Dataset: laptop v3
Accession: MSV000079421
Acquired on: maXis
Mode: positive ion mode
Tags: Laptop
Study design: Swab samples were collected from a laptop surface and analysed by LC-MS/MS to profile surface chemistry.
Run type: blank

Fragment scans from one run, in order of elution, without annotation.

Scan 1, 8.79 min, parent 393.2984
149.026|5% 226.792|5% 244.164|6% 262.189|5% 281.171|10% 310.214|5%
329.241|5% 391.189|8% 391.223|5% 393.298|100%

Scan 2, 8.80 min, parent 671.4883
129.992|18% 226.950|17% 363.257|22% 373.203|14% 385.235|14% 393.294|36%
401.234|15% 415.274|21% 669.488|20% 671.489|100%

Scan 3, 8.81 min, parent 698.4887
217.126|2% 226.952|5% 311.296|2% 393.299|3% 417.227|3% 430.910|2%
695.499|2% 695.565|2% 696.453|2% 698.490|100%

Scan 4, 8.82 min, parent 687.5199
335.176|20% 401.231|48% 402.225|26% 403.247|29% 429.255|25% 461.289|57%
462.310|23% 684.443|50% 684.529|23% 685.440|100%

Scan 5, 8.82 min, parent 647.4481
181.121|14% 226.952|17% 265.973|12% 335.184|11% 361.200|11% 391.251|12%
535.329|15% 644.437|16% 644.493|26% 645.481|100%

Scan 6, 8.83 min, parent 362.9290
83.871|51% 148.107|53% 157.101|54% 158.964|66% 177.164|53% 203.057|50%
226.957|100% 243.097|56% 361.203|58% 361.338|80%

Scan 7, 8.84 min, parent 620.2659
240.965|17% 305.179|21% 320.206|100% 321.209|48% 577.325|21% 584.391|16%
616.495|15% 617.454|21% 618.479|16% 618.485|20%

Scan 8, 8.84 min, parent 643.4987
283.263|55% 284.262|57% 361.233|45% 385.230|97% 386.232|46% 389.225|36%
417.270|94% 640.412|100% 641.417|63% 641.472|45%

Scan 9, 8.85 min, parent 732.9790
226.954|30% 365.137|100% 393.300|33% 394.300|15% 698.493|50% 698.989|22%
729.512|14% 730.485|11% 730.526|30% 730.985|18%

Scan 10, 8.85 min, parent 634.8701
158.965|64% 226.954|100% 261.111|49% 262.108|57% 347.239|41% 393.300|71%
430.907|43% 598.387|54% 631.481|84% 632.491|48%

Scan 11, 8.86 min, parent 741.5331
265.969|71% 305.177|36% 401.934|58% 469.923|57% 485.293|63% 571.391|37%
701.436|79% 738.970|38% 739.476|54% 739.524|100%

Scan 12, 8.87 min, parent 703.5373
226.953|76% 337.104|29% 362.927|33% 430.917|27% 699.498|36% 699.997|86%
700.411|43% 700.492|39% 701.402|25% 701.508|100%

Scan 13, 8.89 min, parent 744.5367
226.953|39% 251.095|41% 265.970|31% 374.306|31% 375.250|30% 485.271|31%
630.396|30% 643.474|29% 741.524|100% 742.530|52%

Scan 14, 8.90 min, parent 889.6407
393.304|32% 521.410|25% 631.424|30% 645.465|35% 886.625|39% 887.070|26%
887.607|100% 887.656|72% 888.061|34% 888.111|37%

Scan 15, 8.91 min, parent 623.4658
133.103|19% 211.094|100% 212.096|35% 242.965|18% 395.368|23% 620.400|31%
620.442|42% 621.460|25% 621.510|27% 623.471|84%

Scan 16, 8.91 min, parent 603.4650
265.974|20% 317.172|19% 319.190|100% 320.191|47% 344.223|17% 345.202|22%
346.224|18% 601.456|52% 601.520|27% 603.458|30%

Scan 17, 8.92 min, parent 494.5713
158.157|11% 158.962|16% 189.017|11% 226.954|13% 270.321|32% 316.379|12%
394.300|11% 454.772|11% 491.315|14% 494.571|100%

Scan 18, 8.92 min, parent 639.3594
186.085|19% 283.263|100% 285.270|17% 311.294|43% 359.193|15% 385.238|55%
386.227|24% 417.272|19% 553.303|20% 637.399|27%

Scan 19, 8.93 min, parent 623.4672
199.146|25% 209.088|13% 211.093|100% 251.128|16% 343.194|25% 345.198|15%
620.413|21% 620.913|23% 621.486|22% 623.468|38%

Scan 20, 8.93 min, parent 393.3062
105.948|42% 149.032|41% 222.138|41% 225.156|68% 259.250|45% 281.169|100%
307.124|41% 333.245|46% 349.152|40% 391.227|46%

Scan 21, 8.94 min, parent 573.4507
261.146|100% 262.151|24% 262.156|25% 317.203|12% 411.356|22% 412.385|14%
540.338|12% 571.431|22% 571.564|13% 573.445|56%

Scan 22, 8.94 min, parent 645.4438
233.078|52% 283.262|45% 361.228|46% 363.224|40% 387.236|68% 389.221|62%
627.490|56% 642.428|71% 643.455|100% 643.506|100%

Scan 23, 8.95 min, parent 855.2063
226.954|10% 283.171|7% 333.190|7% 444.365|10% 793.534|7% 851.630|7%
852.596|11% 852.738|10% 853.635|13% 855.208|100%

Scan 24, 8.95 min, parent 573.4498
130.059|12% 142.026|14% 261.148|100% 262.150|19% 332.240|11% 381.948|12%
411.362|19% 517.415|13% 571.431|18% 573.445|69%

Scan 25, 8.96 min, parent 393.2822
52.051|17% 84.120|17% 121.098|18% 175.120|18% 211.154|18% 238.190|16%
281.170|100% 316.318|17% 354.178|30% 375.983|17%

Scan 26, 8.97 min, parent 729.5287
262.256|24% 263.254|17% 365.129|16% 393.286|16% 685.429|24% 726.503|17%
727.006|25% 727.461|52% 728.001|24% 729.525|100%

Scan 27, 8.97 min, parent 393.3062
167.082|29% 182.107|25% 207.087|30% 212.269|27% 250.065|32% 264.172|29%
281.170|100% 319.233|45% 320.236|33% 391.263|24%

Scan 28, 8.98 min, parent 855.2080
92.119|12% 158.969|14% 405.246|13% 571.350|19% 574.399|11% 598.391|14%
851.556|13% 851.610|24% 853.614|25% 855.204|100%

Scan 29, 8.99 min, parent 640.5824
199.092|13% 255.230|24% 267.159|13% 283.262|100% 284.268|21% 311.291|32%
361.236|20% 385.241|12% 553.297|15% 637.473|14%

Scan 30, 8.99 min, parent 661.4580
249.120|17% 261.159|12% 267.151|14% 309.322|19% 401.229|15% 403.243|40%
549.341|21% 620.341|12% 658.515|25% 659.484|100%

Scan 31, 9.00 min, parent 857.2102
226.954|13% 308.979|12% 491.302|12% 627.512|15% 853.600|13% 854.640|12%
855.212|100% 855.621|25% 855.662|21% 857.206|73%

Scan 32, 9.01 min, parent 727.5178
226.947|42% 393.302|76% 394.308|41% 659.461|46% 685.443|100% 686.432|56%
724.512|39% 725.027|44% 725.506|73% 725.528|73%

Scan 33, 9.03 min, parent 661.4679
161.059|33% 189.052|33% 207.066|46% 225.076|29% 249.118|44% 377.198|33%
403.248|47% 658.505|31% 659.477|75% 661.472|100%

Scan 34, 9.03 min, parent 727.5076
226.950|6% 393.299|13% 685.440|9% 686.437|12% 687.438|5% 725.178|8%
725.487|7% 725.522|7% 725.554|10% 727.510|100%

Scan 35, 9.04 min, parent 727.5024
393.293|8% 394.294|3% 661.509|4% 685.432|8% 686.436|5% 724.832|4%
724.863|3% 725.174|6% 725.513|7% 727.502|100%

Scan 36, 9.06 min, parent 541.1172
259.114|4% 282.040|4% 300.066|5% 376.316|4% 393.292|4% 425.890|4%
495.387|4% 538.519|4% 539.412|4% 541.120|100%

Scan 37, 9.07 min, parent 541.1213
130.002|1% 180.818|1% 209.027|1% 217.128|1% 247.173|1% 265.958|1%
458.164|1% 521.316|2% 526.651|1% 541.120|100%

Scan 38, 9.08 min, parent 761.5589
281.166|5% 307.151|4% 393.298|100% 394.301|24% 395.296|5% 727.499|10%
728.024|10% 728.512|8% 757.587|5% 761.551|26%

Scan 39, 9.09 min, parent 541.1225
147.062|2% 212.252|1% 265.013|1% 301.063|2% 302.072|1% 335.147|1%
346.981|1% 521.310|2% 539.590|2% 541.123|100%

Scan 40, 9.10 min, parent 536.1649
149.047|39% 267.005|47% 281.055|100% 282.281|94% 299.069|71% 326.970|48%
327.977|57% 328.971|47% 344.985|52% 489.983|39%

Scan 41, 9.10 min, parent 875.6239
158.964|20% 226.950|13% 265.960|13% 615.426|11% 789.505|11% 803.257|11%
810.628|12% 872.666|17% 873.636|16% 875.628|100%

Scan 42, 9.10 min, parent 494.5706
108.075|8% 158.965|9% 221.147|7% 226.954|10% 243.119|8% 251.037|8%
270.318|9% 271.318|12% 341.202|7% 494.568|100%

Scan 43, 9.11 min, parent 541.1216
228.011|1% 240.016|1% 250.177|1% 269.012|2% 283.051|2% 326.977|1%
342.878|2% 389.277|1% 500.753|2% 541.119|100%

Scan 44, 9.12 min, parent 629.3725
191.026|12% 261.111|20% 297.111|10% 319.189|17% 347.222|12% 348.230|10%
373.252|13% 598.907|16% 627.455|16% 629.372|100%

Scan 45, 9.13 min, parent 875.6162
194.116|14% 265.967|31% 362.926|21% 469.956|15% 790.506|26% 872.630|15%
873.124|18% 873.590|21% 873.644|20% 875.610|100%

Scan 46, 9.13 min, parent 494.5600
149.054|74% 158.959|64% 242.282|94% 270.311|100% 271.310|72% 298.348|72%
330.803|65% 357.151|67% 480.058|69% 492.288|68%

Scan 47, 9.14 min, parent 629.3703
261.102|30% 317.174|29% 318.167|15% 345.221|16% 347.224|17% 365.138|16%
609.435|12% 625.409|13% 627.447|28% 629.370|100%

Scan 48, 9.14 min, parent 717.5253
139.079|7% 226.953|12% 378.303|8% 403.238|7% 459.292|8% 469.300|7%
714.509|9% 714.556|16% 715.504|12% 717.524|100%

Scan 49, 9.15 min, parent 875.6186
158.963|16% 161.019|15% 226.952|25% 265.961|15% 304.226|16% 430.915|14%
507.416|14% 872.570|13% 872.663|17% 875.614|100%

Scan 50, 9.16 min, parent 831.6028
226.950|8% 393.302|7% 461.401|9% 547.365|7% 689.998|6% 827.639|8%
828.621|10% 829.573|7% 829.610|9% 831.600|100%

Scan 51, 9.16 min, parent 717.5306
173.152|11% 226.952|12% 299.114|10% 344.221|9% 404.245|11% 459.317|12%
686.446|10% 715.523|16% 715.536|22% 717.528|100%

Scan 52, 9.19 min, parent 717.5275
158.966|19% 226.951|14% 403.245|15% 405.247|14% 429.284|14% 631.411|19%
686.453|16% 714.550|16% 715.519|42% 717.534|100%

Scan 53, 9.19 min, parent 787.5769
154.973|7% 281.189|6% 501.274|10% 529.341|7% 531.386|8% 533.358|7%
701.447|7% 784.577|14% 785.549|15% 787.577|100%

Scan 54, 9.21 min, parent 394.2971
132.092|14% 163.017|19% 186.124|15% 187.099|20% 249.196|16% 259.176|15%
281.175|51% 281.230|18% 363.261|15% 394.302|100%

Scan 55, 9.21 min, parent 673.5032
278.226|8% 303.160|6% 361.235|12% 389.227|6% 430.731|7% 537.402|6%
670.497|11% 671.370|7% 671.488|9% 673.500|100%

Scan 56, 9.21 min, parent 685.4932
118.050|5% 226.947|9% 304.977|8% 389.226|7% 401.225|44% 402.233|21%
443.330|6% 682.494|6% 683.435|61% 685.498|100%

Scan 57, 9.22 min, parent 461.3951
156.080|24% 171.055|25% 199.123|25% 215.084|28% 337.158|38% 361.225|23%
377.212|38% 393.214|28% 393.299|100% 458.480|26%

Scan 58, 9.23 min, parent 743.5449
129.987|10% 226.950|15% 268.954|9% 457.273|8% 479.335|8% 485.288|15%
486.295|8% 741.533|28% 741.987|9% 743.550|100%

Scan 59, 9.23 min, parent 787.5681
158.972|8% 221.124|6% 226.955|6% 502.294|6% 531.338|8% 533.364|7%
784.515|6% 785.397|6% 785.569|7% 787.573|100%

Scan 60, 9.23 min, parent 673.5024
129.990|7% 158.964|7% 226.959|7% 293.215|5% 361.234|6% 670.411|5%
670.508|10% 670.537|12% 671.510|7% 673.506|100%

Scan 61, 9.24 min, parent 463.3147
143.035|43% 158.961|63% 337.165|55% 377.192|44% 377.226|42% 378.188|40%
393.301|100% 440.444|42% 461.330|42% 461.402|56%

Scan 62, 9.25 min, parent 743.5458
129.991|7% 158.964|6% 226.949|13% 235.145|7% 265.968|8% 485.296|11%
486.294|7% 487.305|7% 741.520|10% 743.548|100%

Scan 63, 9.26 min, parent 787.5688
226.954|9% 352.226|8% 501.282|7% 701.520|8% 702.457|8% 752.519|7%
784.015|6% 784.617|6% 785.570|7% 787.574|100%

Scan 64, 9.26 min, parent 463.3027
171.065|9% 232.065|7% 238.084|6% 250.179|6% 377.196|8% 383.230|6%
393.300|9% 396.338|6% 461.314|10% 463.305|100%

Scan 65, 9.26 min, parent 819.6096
215.078|15% 343.230|19% 343.275|13% 407.287|14% 773.547|14% 815.596|17%
816.524|28% 816.600|16% 817.587|28% 819.599|100%

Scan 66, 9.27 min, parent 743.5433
129.988|8% 158.967|6% 226.952|6% 265.963|8% 479.335|5% 485.287|14%
657.442|5% 658.430|7% 741.518|12% 743.544|100%

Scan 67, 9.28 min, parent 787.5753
225.123|10% 436.043|8% 549.346|9% 702.449|8% 753.492|8% 757.051|8%
784.518|8% 785.482|11% 785.552|13% 787.576|100%

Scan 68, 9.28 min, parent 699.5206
158.965|12% 226.953|28% 311.307|10% 329.247|7% 362.935|10% 393.288|7%
573.364|6% 697.472|11% 697.512|6% 699.519|100%

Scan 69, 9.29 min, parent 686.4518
256.246|14% 265.965|20% 401.232|16% 403.265|16% 404.225|15% 648.352|15%
683.435|100% 684.440|42% 684.534|18% 686.449|86%

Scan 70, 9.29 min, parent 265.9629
183.832|55% 219.852|69% 221.855|61% 229.853|87% 231.852|100% 239.845|100%
241.846|72% 242.873|45% 252.865|35% 254.865|33%

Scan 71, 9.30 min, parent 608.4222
158.930|9% 225.076|9% 283.270|32% 284.113|9% 284.266|12% 311.306|13%
606.364|12% 606.402|9% 606.907|13% 608.423|100%

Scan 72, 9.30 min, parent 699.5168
158.963|13% 226.953|25% 294.932|8% 331.185|6% 347.215|6% 401.222|6%
697.446|7% 697.475|6% 697.499|14% 699.517|100%

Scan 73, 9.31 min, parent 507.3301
46.023|7% 188.074|6% 243.125|6% 259.118|8% 315.011|6% 345.738|6%
371.187|7% 421.223|19% 438.250|6% 507.329|100%

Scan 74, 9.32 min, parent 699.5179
158.961|10% 226.956|10% 393.296|8% 446.323|5% 484.380|5% 573.361|5%
643.494|5% 697.423|5% 697.509|5% 699.513|100%

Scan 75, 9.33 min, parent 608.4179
105.952|12% 157.080|11% 283.263|28% 284.262|13% 311.277|15% 605.503|12%
606.424|11% 606.468|11% 606.902|15% 608.416|100%

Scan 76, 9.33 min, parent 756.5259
158.957|8% 226.954|13% 430.911|9% 712.376|12% 752.524|6% 753.409|7%
753.506|9% 753.545|8% 754.559|7% 756.532|100%

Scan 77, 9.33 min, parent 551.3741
95.951|54% 100.073|58% 111.040|53% 167.112|54% 270.298|78% 303.151|100%
323.144|59% 465.249|94% 548.384|55% 549.296|72%

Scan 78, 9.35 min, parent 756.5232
158.974|4% 226.951|9% 265.962|9% 375.245|4% 393.292|6% 712.373|4%
752.480|4% 754.541|4% 754.555|4% 756.523|100%

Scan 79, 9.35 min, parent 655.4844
63.895|14% 283.261|27% 295.256|17% 297.281|14% 311.279|14% 393.290|13%
427.293|16% 442.343|12% 653.433|27% 655.487|100%

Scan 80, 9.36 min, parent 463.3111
165.851|37% 167.129|40% 231.188|40% 237.796|39% 281.177|39% 303.286|40%
377.181|41% 393.295|100% 394.315|39% 461.369|37%

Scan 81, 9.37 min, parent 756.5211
216.926|3% 226.949|4% 385.239|3% 393.289|4% 394.285|3% 753.520|4%
753.554|3% 754.391|3% 754.524|4% 756.525|100%

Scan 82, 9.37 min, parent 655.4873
158.960|7% 196.114|5% 209.124|6% 283.263|8% 297.276|7% 312.290|7%
457.310|5% 653.428|8% 653.517|6% 655.485|100%

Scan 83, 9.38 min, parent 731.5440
365.134|78% 365.209|15% 393.284|13% 394.293|13% 417.215|18% 418.229|15%
687.441|14% 728.496|18% 729.520|16% 731.538|100%

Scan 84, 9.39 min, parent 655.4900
283.254|12% 319.181|6% 349.266|10% 375.254|6% 529.321|8% 529.360|7%
653.432|11% 653.467|11% 653.519|6% 655.489|100%

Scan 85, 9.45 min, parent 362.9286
119.089|16% 126.973|14% 149.839|15% 158.963|100% 226.953|36% 227.936|15%
229.839|14% 243.099|50% 252.866|25% 361.241|24%

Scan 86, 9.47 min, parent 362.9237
158.962|100% 185.834|54% 226.954|55% 229.853|44% 252.871|63% 278.162|40%
360.355|54% 360.384|49% 361.315|47% 361.357|43%

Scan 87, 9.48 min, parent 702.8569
158.964|18% 226.952|100% 265.960|11% 337.101|18% 362.925|24% 365.132|12%
430.928|14% 566.872|13% 699.516|57% 700.527|45%

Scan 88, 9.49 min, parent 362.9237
158.964|100% 183.834|24% 226.952|65% 239.850|37% 349.345|27% 358.988|27%
360.319|30% 361.192|31% 361.228|43% 361.262|25%

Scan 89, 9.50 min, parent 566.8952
122.083|13% 130.997|12% 158.964|43% 197.072|12% 226.952|100% 259.179|12%
310.310|14% 393.290|16% 533.354|14% 565.375|15%

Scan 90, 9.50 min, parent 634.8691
158.966|89% 192.982|13% 201.050|11% 226.950|100% 311.292|20% 319.193|12%
362.920|11% 525.275|11% 631.488|24% 632.468|14%

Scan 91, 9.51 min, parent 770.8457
152.843|10% 158.966|26% 226.953|100% 262.253|20% 329.234|10% 362.927|13%
430.927|11% 485.280|9% 485.300|14% 485.308|11%

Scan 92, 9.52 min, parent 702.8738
144.934|8% 158.967|39% 201.048|8% 226.953|100% 337.113|10% 362.928|19%
613.565|8% 683.969|9% 699.516|36% 700.528|34%

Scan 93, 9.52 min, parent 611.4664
129.869|17% 151.823|19% 232.247|17% 255.232|38% 283.262|77% 284.194|25%
284.269|24% 465.181|19% 609.395|52% 611.460|100%

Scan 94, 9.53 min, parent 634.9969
90.992|31% 158.993|41% 185.926|13% 226.995|100% 227.050|13% 301.231|12%
363.017|16% 429.263|13% 553.405|15% 598.479|14%

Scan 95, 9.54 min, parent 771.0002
158.995|22% 226.994|100% 262.305|11% 263.310|17% 362.992|45% 430.999|39%
498.996|20% 572.648|14% 590.653|10% 768.195|11%

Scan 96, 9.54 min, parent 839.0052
226.996|100% 294.995|29% 362.996|64% 393.368|16% 430.994|58% 432.013|16%
498.998|38% 566.987|45% 569.012|18% 835.737|16%

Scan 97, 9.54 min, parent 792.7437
128.129|14% 184.114|9% 226.995|22% 294.985|9% 323.253|10% 756.674|44%
757.174|16% 757.671|14% 790.752|13% 792.747|100%

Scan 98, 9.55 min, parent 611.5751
135.031|19% 160.000|15% 211.036|17% 226.994|22% 283.319|36% 284.319|24%
393.379|16% 524.350|15% 609.509|29% 611.573|100%

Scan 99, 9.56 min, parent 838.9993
130.017|5% 158.995|30% 181.008|7% 226.994|100% 227.995|7% 294.998|9%
362.998|28% 364.008|9% 393.369|6% 430.995|25%

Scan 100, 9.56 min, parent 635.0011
90.995|17% 110.130|13% 158.995|100% 226.994|95% 227.985|14% 228.006|22%
264.312|15% 431.007|20% 553.401|17% 632.053|14%
